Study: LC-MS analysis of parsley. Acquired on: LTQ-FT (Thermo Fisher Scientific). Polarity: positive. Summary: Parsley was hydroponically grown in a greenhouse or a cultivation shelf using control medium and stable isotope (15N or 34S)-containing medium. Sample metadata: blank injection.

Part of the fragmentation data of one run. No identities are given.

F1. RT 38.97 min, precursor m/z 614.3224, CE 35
strong (>30%): 357.0878 424.3689 519.6941 572.9501 595.5538 596.5058
medium (5-30%): 242.9603 271.3325 328.8487 436.3324 469.1439 509.3222 518.3547 532.8959 553.3635 569.9780 578.7762 588.9149

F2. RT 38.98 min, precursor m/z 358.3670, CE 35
strong (>30%): 106.0337 339.7355 341.3758
medium (5-30%): 102.0152 297.2313 312.3149 313.1727 316.6673 317.2871 330.8604 334.9288
weak (<5%): 270.2501 275.1537 298.2704 298.9976 304.2378 330.1718 351.3078

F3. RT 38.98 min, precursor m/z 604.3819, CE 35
strong (>30%): 207.0843 263.2034 474.5254 475.2592 530.8906
medium (5-30%): 177.0549 328.0568 492.2321 519.7343 550.7582 562.5710 581.0609 586.0219 587.2158 592.1765 600.9095
weak (<5%): 489.0069 595.1839

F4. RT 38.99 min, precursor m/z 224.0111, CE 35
strong (>30%): 182.8731
medium (5-30%): 151.9980 153.1230 200.8331 206.2317 207.0759 208.1035
weak (<5%): 136.8632 166.1342 177.1054 179.0603 188.1900 208.9869

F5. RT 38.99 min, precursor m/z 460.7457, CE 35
strong (>30%): 415.3128 416.4859 417.6538 419.1089 442.0928 443.1302
medium (5-30%): 238.9708 333.0048 389.3815 399.4503 405.1051 424.1996 424.9723 428.6778 439.4363 443.9372 451.8192 458.3444

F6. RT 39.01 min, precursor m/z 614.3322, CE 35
strong (>30%): 226.0687 451.2737 577.6907 594.8344 595.8723 597.0174 597.8310 604.0497
medium (5-30%): 461.1356 475.8873 486.9351 523.8922 559.0474 571.1032 574.0765 575.7690 600.0986 605.1302

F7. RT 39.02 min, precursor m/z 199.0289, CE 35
strong (>30%): 157.9544
medium (5-30%): 68.9069 81.0442 82.9518 85.9895 93.0083 95.0776 97.0076 100.0905 106.9885 111.1003 114.0942 121.0188 124.9892 128.0544 181.0826
weak (<5%): 72.0814 180.1873

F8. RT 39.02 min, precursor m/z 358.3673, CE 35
strong (>30%): 106.0250 295.2435 312.1901 339.3664
medium (5-30%): 119.0732 172.2072 200.8741 313.3175 316.9420 330.3059
weak (<5%): 164.0190 236.0125 245.2496 280.2590 304.9151 317.7079 323.1629 334.3479

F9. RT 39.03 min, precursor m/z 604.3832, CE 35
strong (>30%): 207.1729 263.1900 475.0441 530.8477
medium (5-30%): 323.1407 557.8350 568.8381 578.0411 586.2222 587.1770 593.3171 595.4324
weak (<5%): 473.5115 522.6873 559.4996 562.5968 571.0162 584.0772

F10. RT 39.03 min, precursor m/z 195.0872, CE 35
strong (>30%): 138.0450
medium (5-30%): 133.0884 150.9259 176.9881
weak (<5%): 89.0745 110.0847 124.0056 135.0853 159.0873 167.0886

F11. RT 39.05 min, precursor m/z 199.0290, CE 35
strong (>30%): 157.9834
medium (5-30%): 69.0637 80.9542 82.9744 93.0173 94.9825 97.0628 100.1069 107.0676 111.1023 114.0748 121.1385 128.1316 163.1911 181.0608
weak (<5%): 67.0475 86.0563 135.0557

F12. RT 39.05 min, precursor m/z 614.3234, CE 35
strong (>30%): 595.6744 596.5144 602.0421
medium (5-30%): 199.2093 245.7499 251.2358 358.0435 361.0759 367.4230 429.4246 549.7557 567.6572 569.8474 571.5093 572.4484 588.7108 593.4024 597.5586
